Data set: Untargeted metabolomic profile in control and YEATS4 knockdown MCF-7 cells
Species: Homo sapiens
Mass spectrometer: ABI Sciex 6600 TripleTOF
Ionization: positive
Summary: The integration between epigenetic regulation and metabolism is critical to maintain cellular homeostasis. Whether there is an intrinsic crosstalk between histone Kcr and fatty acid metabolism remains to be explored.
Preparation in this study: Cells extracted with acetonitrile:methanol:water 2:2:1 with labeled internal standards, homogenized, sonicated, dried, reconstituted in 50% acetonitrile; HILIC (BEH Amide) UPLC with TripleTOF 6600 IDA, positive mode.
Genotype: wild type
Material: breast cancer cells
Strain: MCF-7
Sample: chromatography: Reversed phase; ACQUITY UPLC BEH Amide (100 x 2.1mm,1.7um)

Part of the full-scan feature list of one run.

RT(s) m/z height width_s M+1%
280 72.084 3.2e5 4 4
280 118.090 2.1e5 4 -
280 349.085 2.4e4 3 -
280 187.043 2.3e4 3 -
280 241.089 9.0e4 3 8
280 285.088 5.8e4 3 -
280 130.054 5.5e4 3 -
280 219.106 4.6e4 4 -
280 84.047 1.5e4 3 -
282 228.107 3.0e4 2 -
283 229.164 7.6e4 4 -
286 204.132 5.6e6 4 7
286 241.164 1.2e5 5 15
286 145.054 8.9e4 4 10
286 407.254 6.1e4 3 24
286 85.031 4.3e4 4 -
286 144.106 1.7e4 4 -
287 262.175 5.5e4 4 13
289 188.080 8.4e4 8 13
289 170.069 1.6e4 6 9
289 309.150 7.3e4 8 20
291 116.074 1.3e6 8 4
291 70.068 6.5e5 7 4
291 269.091 6.5e4 3 10
291 384.159 4.8e4 3 16
291 214.046 3.1e4 4 8
291 368.180 1.5e4 3 29
294 130.054 1.5e4 4 -
295 157.101 1.4e4 4 -
296 120.105 2.3e4 13 8
296 198.094 1.5e4 3 14
300 248.159 3.0e4 3 10
302 232.850 1.6e4 8 -
303 191.989 1.6e4 4 -
304 176.883 5.6e5 6 1
304 136.945 1.5e5 4 2
304 234.927 1.5e5 4 4
304 332.907 5.1e4 4 6
304 290.894 4.3e4 4 -
304 94.933 3.3e4 8 -
